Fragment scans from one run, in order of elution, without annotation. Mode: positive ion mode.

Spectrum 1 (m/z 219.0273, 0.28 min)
1) (104.1074, 492)
2) (191.0790, 15)
3) (203.0641, 15)
4) (219.0262, 1000)

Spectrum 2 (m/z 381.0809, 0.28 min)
1) (118.0857, 19)
2) (122.0704, 10)
3) (144.0359, 7)
4) (147.1124, 7)
5) (156.0439, 6)
6) (162.0713, 5)
7) (173.9867, 7)
8) (180.9061, 12)
9) (195.0773, 7)
10) (200.0251, 12)
11) (201.0247, 8)
12) (202.0670, 43)
13) (203.0525, 205)
14) (204.0589, 21)
15) (205.0727, 6)
16) (209.0364, 7)
17) (214.1206, 11)
18) (220.0783, 11)
19) (225.1303, 7)
20) (239.1456, 22)
21) (244.0079, 5)
22) (251.0406, 11)
23) (265.1223, 23)
24) (293.9428, 10)
25) (304.1594, 7)
26) (326.1380, 7)
27) (334.9853, 8)
28) (344.1496, 6)
29) (363.2289, 11)
30) (378.3986, 8)
31) (379.0053, 6)
32) (379.1471, 10)
33) (381.0805, 1000)

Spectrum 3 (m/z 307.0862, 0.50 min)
1) (81.0312, 128)
2) (97.0259, 291)
3) (117.0500, 124)
4) (130.0178, 137)
5) (130.0499, 1000)
6) (131.0285, 120)
7) (136.0808, 145)
8) (145.0490, 252)
9) (149.0163, 124)
10) (153.0737, 111)
11) (156.0734, 162)
12) (165.0535, 128)
13) (166.0887, 107)
14) (177.0194, 132)
15) (179.0517, 252)
16) (193.0034, 167)
17) (199.0780, 115)
18) (209.0988, 120)
19) (222.0803, 231)
20) (226.0216, 115)
21) (226.1090, 120)
22) (227.0998, 171)
23) (231.0533, 385)
24) (241.0218, 150)
25) (243.0587, 124)
26) (246.0943, 124)
27) (251.0179, 120)
28) (273.1057, 145)
29) (279.0463, 141)
30) (288.0594, 124)
31) (291.1176, 359)
32) (292.0419, 184)
33) (292.1196, 167)
34) (305.0957, 115)
35) (305.1399, 154)
36) (307.0877, 483)

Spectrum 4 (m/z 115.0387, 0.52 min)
1) (87.0458, 296)
2) (115.0368, 1000)

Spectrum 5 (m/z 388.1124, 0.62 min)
1) (86.0935, 81)
2) (113.0348, 119)
3) (127.0404, 156)
4) (128.0692, 79)
5) (130.0479, 170)
6) (132.1020, 205)
7) (142.0469, 86)
8) (154.9637, 69)
9) (162.0262, 79)
10) (179.0655, 111)
11) (182.0808, 207)
12) (191.0699, 74)
13) (192.0702, 109)
14) (214.0604, 91)
15) (216.9834, 94)
16) (220.1038, 91)
17) (223.1179, 84)
18) (224.9948, 86)
19) (235.0191, 146)
20) (238.9612, 77)
21) (252.1148, 79)
22) (258.0856, 72)
23) (306.0159, 72)
24) (307.0935, 79)
25) (311.0800, 74)
26) (315.0962, 89)
27) (344.9995, 99)
28) (346.0893, 143)
29) (358.0834, 72)
30) (368.1613, 114)
31) (370.0047, 77)
32) (370.1001, 667)
33) (379.0619, 156)
34) (379.1065, 1000)
35) (380.1125, 74)
36) (388.1084, 175)

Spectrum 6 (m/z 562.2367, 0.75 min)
1) (127.0435, 39)
2) (132.1010, 49)
3) (137.0478, 82)
4) (145.0573, 22)
5) (159.0251, 22)
6) (168.1075, 25)
7) (212.1304, 29)
8) (230.1397, 154)
9) (231.1416, 22)
10) (248.1503, 133)
11) (258.1347, 144)
12) (259.1287, 23)
13) (269.0929, 57)
14) (276.1462, 875)
15) (277.1491, 145)
16) (294.1567, 1000)
17) (295.1559, 77)
18) (307.0940, 35)

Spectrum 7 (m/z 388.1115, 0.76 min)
1) (81.0303, 40)
2) (84.0434, 154)
3) (127.0421, 52)
4) (130.0515, 310)
5) (131.0484, 79)
6) (140.0163, 47)
7) (142.0325, 68)
8) (142.0506, 66)
9) (162.0220, 51)
10) (162.0785, 73)
11) (164.0688, 40)
12) (177.0324, 165)
13) (179.0460, 42)
14) (185.0412, 52)
15) (186.0136, 36)
16) (192.0669, 61)
17) (208.0651, 49)
18) (220.0672, 59)
19) (235.0363, 44)
20) (238.0728, 73)
21) (241.0746, 37)
22) (243.0454, 42)
23) (256.0789, 43)
24) (257.0773, 42)
25) (293.0578, 43)
26) (303.0759, 38)
27) (307.0816, 58)
28) (317.0761, 53)
29) (343.0121, 80)
30) (346.0572, 41)
31) (346.0879, 197)
32) (370.1029, 462)
33) (379.1045, 1000)
34) (380.1063, 62)
35) (386.1120, 57)
36) (388.1146, 126)

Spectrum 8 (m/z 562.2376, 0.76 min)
1) (86.0978, 29)
2) (132.1050, 54)
3) (136.9905, 27)
4) (137.0475, 69)
5) (212.1291, 61)
6) (230.1397, 175)
7) (231.1443, 24)
8) (248.1522, 30)
9) (258.1334, 253)
10) (269.0939, 38)
11) (270.0966, 25)
12) (276.1451, 967)
13) (277.1482, 101)
14) (277.1805, 23)
15) (291.0747, 41)
16) (292.0762, 24)
17) (294.1559, 1000)
18) (294.2109, 23)
19) (295.1574, 132)
20) (329.0871, 33)
21) (434.0313, 23)

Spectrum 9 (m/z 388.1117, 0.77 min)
1) (76.0412, 53)
2) (84.0470, 51)
3) (111.0424, 49)
4) (116.0189, 49)
5) (127.0402, 46)
6) (130.0490, 110)
7) (131.9960, 60)
8) (137.0521, 42)
9) (140.0199, 58)
10) (144.0663, 44)
11) (162.0246, 49)
12) (164.0702, 69)
13) (177.0306, 110)
14) (183.0752, 43)
15) (190.0383, 43)
16) (191.0322, 46)
17) (208.0631, 103)
18) (209.0952, 53)
19) (211.0191, 75)
20) (232.0503, 52)
21) (243.0436, 119)
22) (245.0612, 81)
23) (257.0782, 121)
24) (289.1016, 51)
25) (307.0865, 120)
26) (313.0854, 75)
27) (332.8036, 65)
28) (343.0091, 51)
29) (346.0915, 143)
30) (356.1025, 42)
31) (370.1021, 619)
32) (371.0914, 43)
33) (379.1043, 1000)
34) (380.1149, 181)
35) (386.1081, 103)
36) (388.1086, 111)

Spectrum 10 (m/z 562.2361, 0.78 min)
1) (132.1022, 44)
2) (137.0472, 132)
3) (142.1657, 24)
4) (159.0326, 21)
5) (168.1037, 36)
6) (212.1277, 55)
7) (230.1394, 240)
8) (248.1477, 66)
9) (258.0931, 20)
10) (258.1345, 181)
11) (269.0878, 24)
12) (276.1450, 1000)
13) (277.1490, 160)
14) (291.0736, 20)
15) (294.1560, 943)
16) (295.1547, 55)
17) (316.1327, 21)

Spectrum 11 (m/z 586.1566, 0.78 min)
1) (81.0338, 75)
2) (127.0362, 65)
3) (132.0985, 129)
4) (137.0462, 48)
5) (159.0270, 67)
6) (176.0746, 49)
7) (186.0191, 51)
8) (192.0362, 127)
9) (208.0602, 254)
10) (212.0425, 47)
11) (214.0183, 244)
12) (226.0726, 63)
13) (230.1407, 246)
14) (238.0717, 165)
15) (248.1532, 146)
16) (256.0931, 71)
17) (258.0468, 55)
18) (258.1364, 290)
19) (260.0223, 51)
20) (274.0953, 163)
21) (276.1450, 758)
22) (277.1481, 105)
23) (291.0730, 56)
24) (294.1554, 1000)
25) (295.0607, 198)
26) (295.1608, 151)
27) (307.0490, 46)
28) (316.1351, 82)
29) (399.0937, 47)
30) (407.0774, 74)
31) (502.1144, 198)
32) (503.1102, 86)
33) (532.1246, 85)
34) (550.1401, 98)
35) (568.1422, 326)
36) (586.1534, 874)

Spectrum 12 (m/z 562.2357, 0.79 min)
1) (127.0381, 20)
2) (137.0477, 49)
3) (230.1398, 123)
4) (248.1510, 25)
5) (258.1324, 92)
6) (269.0919, 27)
7) (276.1021, 32)
8) (276.1457, 667)
9) (277.1495, 72)
10) (294.1560, 1000)
11) (295.1585, 68)

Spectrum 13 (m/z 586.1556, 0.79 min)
1) (130.0521, 67)
2) (132.1011, 63)
3) (142.0511, 89)
4) (161.0768, 53)
5) (186.0276, 48)
6) (192.0338, 121)
7) (208.0605, 264)
8) (212.1275, 56)
9) (214.0175, 74)
10) (220.0691, 74)
11) (230.1384, 334)
12) (231.1465, 116)
13) (232.0330, 51)
14) (238.0729, 303)
15) (248.1513, 63)
16) (256.0831, 223)
17) (258.1335, 417)
18) (259.0438, 191)
19) (260.0252, 62)
20) (274.0965, 87)
21) (276.1458, 936)
22) (277.0534, 85)
23) (277.1475, 114)
24) (294.1560, 1000)
25) (295.0591, 160)
26) (295.1609, 121)
27) (316.1342, 153)
28) (361.0702, 77)
29) (377.0721, 59)
30) (411.0916, 97)
31) (502.1200, 118)
32) (503.1215, 124)
33) (532.1293, 79)
34) (568.1393, 63)
35) (569.1436, 90)
36) (586.1605, 618)

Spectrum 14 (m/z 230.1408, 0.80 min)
1) (86.0943, 75)
2) (98.0939, 64)
3) (106.0666, 67)
4) (114.0648, 88)
5) (122.0616, 51)
6) (136.9919, 72)
7) (155.0052, 72)
8) (157.0293, 83)
9) (158.9307, 64)
10) (160.0470, 59)
11) (164.0240, 75)
12) (169.0727, 45)
13) (171.0495, 56)
14) (174.0798, 72)
15) (175.0396, 115)
16) (182.9990, 139)
17) (185.0600, 43)
18) (186.9358, 56)
19) (194.0658, 61)
20) (201.0060, 181)
21) (202.0576, 67)
22) (211.1015, 45)
23) (212.0875, 77)
24) (213.0886, 51)
25) (215.9744, 93)
26) (219.0215, 245)
27) (230.1380, 1000)

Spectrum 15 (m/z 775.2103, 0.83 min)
1) (130.0526, 37)
2) (163.8586, 32)
3) (164.0669, 64)
4) (176.0709, 41)
5) (177.0014, 43)
6) (177.0336, 366)
7) (179.0508, 62)
8) (229.0655, 30)
9) (231.0439, 147)
10) (238.0737, 69)
11) (239.0757, 46)
12) (256.0858, 33)
13) (274.0905, 103)
14) (276.1249, 32)
15) (276.1420, 52)
16) (294.1486, 48)
17) (306.0712, 56)
18) (355.0789, 58)
19) (402.9042, 33)
20) (421.0826, 157)
21) (422.0826, 38)
22) (436.1457, 58)
23) (477.1118, 46)
24) (484.1241, 133)
25) (550.0932, 49)
26) (550.1306, 108)
27) (551.1254, 30)
28) (613.1555, 35)
29) (646.1754, 45)
30) (647.1724, 33)
31) (677.1987, 33)
32) (757.1969, 109)
33) (758.2071, 92)
34) (759.1907, 32)
35) (772.1432, 33)
36) (775.2097, 1000)

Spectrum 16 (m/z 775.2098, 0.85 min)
1) (137.0447, 61)
2) (176.0710, 65)
3) (177.0030, 51)
4) (177.0318, 276)
5) (179.0509, 67)
6) (208.0632, 87)
7) (226.0712, 110)
8) (231.0424, 158)
9) (235.0248, 102)
10) (238.0714, 163)
11) (243.0444, 76)
12) (245.0593, 75)
13) (256.0854, 66)
14) (269.0878, 50)
15) (274.0914, 102)
16) (276.1425, 82)
17) (288.0650, 44)
18) (306.0765, 94)
19) (309.0934, 47)
20) (355.0787, 73)
21) (409.0886, 54)
22) (421.0840, 124)
23) (475.1027, 85)
24) (475.1353, 40)
25) (484.1161, 139)
26) (486.0896, 39)
27) (487.1603, 41)
28) (550.1266, 258)
29) (551.1181, 44)
30) (553.1278, 42)
31) (646.1456, 48)
32) (647.1682, 41)
33) (757.2015, 177)
34) (758.2156, 42)
35) (759.2182, 38)
36) (775.2127, 1000)

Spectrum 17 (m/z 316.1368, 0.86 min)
1) (109.0275, 66)
2) (120.0804, 69)
3) (124.0291, 54)
4) (131.0490, 49)
5) (137.0465, 44)
6) (143.0325, 115)
7) (145.0506, 174)
8) (149.0591, 219)
9) (163.0572, 57)
10) (164.9805, 69)
11) (166.0834, 84)
12) (168.0673, 64)
13) (171.0657, 57)
14) (173.0425, 57)
15) (175.0372, 59)
16) (186.9253, 49)
17) (189.0203, 61)
18) (191.0313, 57)
19) (196.0935, 49)
20) (198.1179, 59)
21) (201.0123, 74)
22) (202.0695, 123)
23) (209.0983, 47)
24) (226.0495, 93)
25) (246.9797, 54)
26) (247.0188, 54)
27) (265.0234, 79)
28) (267.1281, 59)
29) (277.1455, 52)
30) (290.1204, 64)
31) (296.1071, 61)
32) (299.1345, 57)
33) (300.1204, 88)
34) (309.0437, 86)
35) (314.0706, 57)
36) (316.1404, 1000)

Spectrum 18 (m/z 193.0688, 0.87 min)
1) (129.0193, 121)
2) (136.0630, 440)
3) (144.9568, 106)
4) (145.0498, 150)
5) (146.9778, 135)
6) (146.9963, 101)
7) (148.9977, 121)
8) (164.9887, 184)
9) (165.0589, 130)
10) (165.9735, 97)
11) (167.0188, 87)
12) (169.9599, 155)
13) (170.0659, 1000)
14) (170.1627, 68)
15) (171.0617, 130)
16) (174.9872, 130)
17) (182.0338, 208)
18) (190.0461, 53)
19) (191.0408, 155)
20) (193.0686, 169)

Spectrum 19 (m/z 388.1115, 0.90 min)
1) (81.0359, 28)
2) (84.0433, 78)
3) (127.0392, 74)
4) (130.0493, 336)
5) (131.0494, 40)
6) (131.9932, 32)
7) (140.0170, 26)
8) (142.0381, 44)
9) (162.0185, 26)
10) (170.0282, 33)
11) (177.0350, 66)
12) (179.0499, 30)
13) (185.0411, 36)
14) (192.0678, 26)
15) (208.0594, 85)
16) (231.0440, 117)
17) (235.0217, 59)
18) (238.0704, 64)
19) (243.0439, 68)
20) (245.0633, 38)
21) (257.0743, 30)
22) (291.0696, 25)
23) (306.0804, 39)
24) (307.0850, 61)
25) (308.0918, 24)
26) (313.0860, 28)
27) (346.0894, 183)
28) (355.0762, 56)
29) (361.0963, 69)
30) (370.0500, 25)
31) (370.1010, 453)
32) (371.1006, 66)
33) (379.1052, 1000)
34) (380.1087, 111)
35) (386.1028, 48)
36) (388.1135, 95)

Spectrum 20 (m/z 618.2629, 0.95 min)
1) (125.9883, 191)
2) (127.0377, 135)
3) (132.1046, 138)
4) (136.0600, 602)
5) (137.0466, 141)
6) (164.1084, 132)
7) (206.9729, 181)
8) (210.1162, 234)
9) (230.1414, 293)
10) (245.9375, 145)
11) (248.1537, 145)
12) (258.1328, 316)
13) (269.0855, 155)
14) (271.9331, 122)
15) (276.1407, 983)
16) (294.1516, 184)
17) (328.1566, 158)
18) (333.9449, 125)
19) (345.0452, 168)
20) (348.0710, 250)
21) (350.0854, 135)
22) (350.1217, 148)
23) (388.1139, 138)
24) (413.9786, 250)
25) (420.1887, 168)
26) (438.1990, 905)
27) (455.9937, 184)
28) (457.9720, 138)
29) (476.0006, 158)
30) (494.0126, 171)
31) (540.0114, 276)
32) (558.0162, 158)
33) (582.2463, 230)
34) (600.2524, 1000)
35) (601.2006, 164)
36) (618.2685, 655)

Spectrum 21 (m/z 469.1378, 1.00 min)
1) (81.0317, 141)
2) (127.0390, 285)
3) (130.0502, 302)
4) (137.0471, 255)
5) (138.0531, 138)
6) (145.0506, 665)
7) (162.0822, 154)
8) (166.0813, 225)
9) (168.0685, 131)
10) (177.0336, 208)
11) (179.0503, 164)
12) (200.1199, 128)
13) (208.0610, 359)
14) (214.1056, 131)
15) (224.0424, 195)
16) (231.0414, 134)
17) (232.1240, 168)
18) (235.0233, 255)
19) (243.0489, 158)
20) (274.0968, 134)
21) (303.0661, 185)
22) (355.0748, 158)
23) (370.0864, 171)
24) (379.1026, 440)
25) (385.1037, 141)
26) (416.1116, 131)
27) (419.1128, 144)
28) (422.1039, 188)
29) (427.1171, 144)
30) (433.1129, 356)
31) (434.1154, 168)
32) (442.1201, 369)
33) (443.1300, 245)
34) (451.1237, 977)
35) (460.1326, 1000)
36) (469.1343, 369)

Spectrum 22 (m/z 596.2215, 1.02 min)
1) (90.9213, 53)
2) (132.0810, 71)
3) (137.0487, 147)
4) (138.0471, 39)
5) (145.0447, 33)
6) (159.0275, 65)
7) (161.8224, 36)
8) (166.0833, 51)
9) (178.0885, 37)
10) (187.0747, 37)
11) (238.0718, 40)
12) (244.0978, 52)
13) (245.0601, 33)
14) (250.0007, 40)
15) (256.0807, 65)
16) (264.1270, 95)
17) (265.1231, 88)
18) (291.0704, 127)
19) (291.9199, 63)
20) (292.1171, 252)
21) (310.1279, 1000)
22) (311.1331, 58)
23) (328.1063, 92)
24) (328.1403, 948)
25) (329.0618, 53)
26) (329.1432, 248)
27) (330.1461, 82)
28) (337.1057, 43)
29) (368.1194, 38)
30) (422.0977, 65)
31) (433.0957, 41)
32) (462.1407, 39)
33) (465.0624, 41)
34) (469.1505, 38)
35) (560.1536, 45)
36) (593.2651, 36)

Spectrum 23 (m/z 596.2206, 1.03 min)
1) (127.0394, 58)
2) (130.0529, 77)
3) (130.0743, 48)
4) (137.0453, 149)
5) (152.0558, 60)
6) (166.0847, 36)
7) (178.0837, 97)
8) (179.0417, 43)
9) (216.9790, 47)
10) (226.0574, 49)
11) (233.0611, 52)
12) (238.0722, 36)
13) (246.1102, 70)
14) (256.0837, 101)
15) (264.1225, 96)
16) (269.0890, 68)
17) (271.0866, 40)
18) (274.0975, 35)
19) (289.1007, 41)
20) (291.0739, 111)
21) (292.1175, 199)
22) (310.0771, 58)
23) (310.1299, 673)
24) (311.1326, 126)
25) (328.0975, 83)
26) (328.1395, 1000)
27) (329.0954, 51)
28) (329.1375, 105)
29) (430.0600, 36)
30) (436.1291, 40)
31) (466.4484, 38)
32) (514.1484, 40)
33) (536.2242, 45)
34) (572.2090, 40)
35) (591.2159, 39)
36) (593.2322, 44)

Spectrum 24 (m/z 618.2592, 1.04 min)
1) (126.0564, 104)
2) (127.0367, 142)
3) (132.1039, 256)
4) (137.0456, 253)
5) (152.0588, 117)
6) (164.1089, 123)
7) (175.0118, 104)
8) (182.1103, 117)
9) (204.9747, 177)
10) (230.0805, 114)
11) (230.1367, 297)
12) (246.9165, 165)
13) (252.9207, 111)
14) (258.1304, 209)
15) (267.9392, 142)
16) (274.0922, 142)
17) (276.1484, 1000)
18) (277.1465, 237)
19) (287.9483, 149)
20) (294.1491, 130)
21) (309.9672, 133)
22) (311.0392, 130)
23) (316.9384, 136)
24) (328.1347, 117)
25) (329.9612, 146)
26) (331.9640, 114)
27) (333.9406, 146)
28) (409.3071, 114)
29) (438.1965, 332)
30) (455.9830, 161)
31) (540.0081, 158)
32) (558.0212, 234)
33) (600.2541, 813)
34) (601.2560, 266)
35) (616.2164, 123)
36) (618.2631, 430)

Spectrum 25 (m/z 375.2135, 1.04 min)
1) (109.0499, 55)
2) (124.0702, 101)
3) (133.0511, 101)
4) (135.1085, 68)
5) (137.0476, 119)
6) (163.0870, 55)
7) (165.0751, 97)
8) (165.1024, 44)
9) (173.0241, 77)
10) (174.1106, 64)
11) (193.1341, 53)
12) (208.0598, 48)
13) (211.0181, 57)
14) (214.1145, 42)
15) (215.9734, 68)
16) (216.9790, 101)
17) (234.9533, 57)
18) (243.9641, 42)
19) (244.9631, 55)
20) (245.0418, 48)
21) (245.0663, 92)
22) (258.0172, 53)
23) (265.0406, 57)
24) (285.1923, 99)
25) (286.1852, 92)
26) (291.1701, 51)
27) (298.1827, 75)
28) (328.0863, 73)
29) (333.1452, 55)
30) (338.0825, 99)
31) (342.1185, 44)
32) (355.1044, 68)
33) (358.1204, 42)
34) (367.6819, 51)
35) (373.2345, 44)
36) (375.2100, 1000)

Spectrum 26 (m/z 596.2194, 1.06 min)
1) (120.0796, 53)
2) (121.0847, 29)
3) (127.0366, 62)
4) (130.0453, 27)
5) (132.0807, 123)
6) (136.0500, 32)
7) (137.0450, 214)
8) (153.0435, 31)
9) (159.0252, 27)
10) (161.0679, 53)
11) (162.0908, 39)
12) (166.0890, 154)
13) (178.0912, 37)
14) (210.0988, 34)
15) (226.0687, 42)
16) (236.0321, 37)
17) (248.9854, 32)
18) (264.1256, 197)
19) (265.1318, 73)
20) (269.0186, 40)
21) (269.0847, 44)
22) (281.1181, 36)
23) (290.1231, 29)
24) (291.0694, 54)
25) (292.1186, 320)
26) (309.0886, 38)
27) (310.1288, 1000)
28) (311.0987, 31)
29) (311.1328, 180)
30) (328.1397, 965)
31) (329.0884, 45)
32) (329.1336, 83)
33) (330.1517, 47)
34) (356.0435, 31)
35) (552.6600, 48)
36) (594.1346, 35)

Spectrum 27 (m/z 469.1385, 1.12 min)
1) (81.0350, 53)
2) (127.0368, 193)
3) (137.0476, 100)
4) (144.0689, 60)
5) (145.0498, 248)
6) (161.0704, 62)
7) (164.0704, 82)
8) (177.0327, 70)
9) (208.0565, 114)
10) (210.0725, 53)
11) (224.0436, 113)
12) (243.0436, 62)
13) (256.0856, 93)
14) (274.0903, 112)
15) (290.0622, 107)
16) (307.1063, 80)
17) (311.0382, 49)
18) (356.0851, 74)
19) (362.1019, 54)
20) (379.1105, 187)
21) (394.1155, 59)
22) (409.1055, 82)
23) (418.1176, 82)
24) (421.0794, 66)
25) (422.0579, 61)
26) (422.1278, 59)
27) (424.1044, 87)
28) (433.1287, 80)
29) (442.1221, 607)
30) (443.1185, 74)
31) (451.1268, 1000)
32) (451.1766, 82)
33) (452.1265, 97)
34) (460.1333, 504)
35) (461.1253, 133)
36) (469.1327, 177)

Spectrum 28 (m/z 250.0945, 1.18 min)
1) (136.0112, 106)
2) (136.0462, 363)
3) (136.0611, 762)
4) (137.0450, 333)
5) (137.0702, 89)
6) (160.9904, 69)
7) (164.1183, 83)
8) (178.0788, 109)
9) (178.9989, 49)
10) (188.0045, 46)
11) (204.1194, 69)
12) (232.1611, 208)
13) (234.0968, 76)
14) (248.2923, 46)
15) (250.0973, 1000)

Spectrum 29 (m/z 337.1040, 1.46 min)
1) (97.0304, 97)
2) (120.0794, 69)
3) (131.0001, 73)
4) (142.0486, 42)
5) (149.0144, 62)
6) (157.1013, 83)
7) (160.0715, 188)
8) (174.0465, 153)
9) (175.1189, 59)
10) (180.2150, 49)
11) (182.0339, 69)
12) (187.0359, 69)
13) (191.0388, 271)
14) (209.0531, 149)
15) (214.9969, 83)
16) (216.9795, 62)
17) (231.1083, 87)
18) (239.9553, 69)
19) (239.9809, 69)
20) (246.0138, 59)
21) (254.0508, 87)
22) (263.0013, 49)
23) (263.0441, 42)
24) (266.0157, 101)
25) (272.0670, 118)
26) (291.1075, 73)
27) (298.0604, 104)
28) (302.1272, 66)
29) (303.1436, 80)
30) (304.0418, 69)
31) (308.0173, 194)
32) (317.1814, 194)
33) (318.0983, 56)
34) (319.0023, 59)
35) (335.2814, 45)
36) (337.1067, 1000)

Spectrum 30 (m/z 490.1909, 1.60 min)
1) (85.0275, 79)
2) (120.0820, 84)
3) (130.0787, 96)
4) (132.0781, 103)
5) (138.0535, 101)
6) (145.0521, 76)
7) (146.0549, 106)
8) (164.9839, 74)
9) (166.0847, 130)
10) (178.0865, 64)
11) (198.0926, 96)
12) (199.1025, 74)
13) (202.0894, 91)
14) (222.0490, 84)
15) (234.0486, 69)
16) (246.1183, 106)
17) (247.0820, 64)
18) (257.1165, 61)
19) (264.0973, 61)
20) (264.1227, 93)
21) (292.1108, 147)
22) (293.1112, 66)
23) (308.1642, 79)
24) (310.1342, 469)
25) (320.0853, 61)
26) (347.0845, 76)
27) (408.6898, 66)
28) (438.2538, 79)
29) (449.1430, 91)
30) (454.0736, 71)
31) (471.8254, 69)
32) (472.1830, 1000)
33) (473.1871, 418)
34) (474.1992, 79)
35) (488.1700, 71)
36) (490.1884, 111)

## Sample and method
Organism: Mus musculus
MS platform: maXis
Preparation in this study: Tissue and biofluid extracts analysed by LC-MS/MS on a Bruker maXis qTOF; dilution series and pooled mixes included as quality controls.
Run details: material: liver; treatment: saline, Streptococcus
Data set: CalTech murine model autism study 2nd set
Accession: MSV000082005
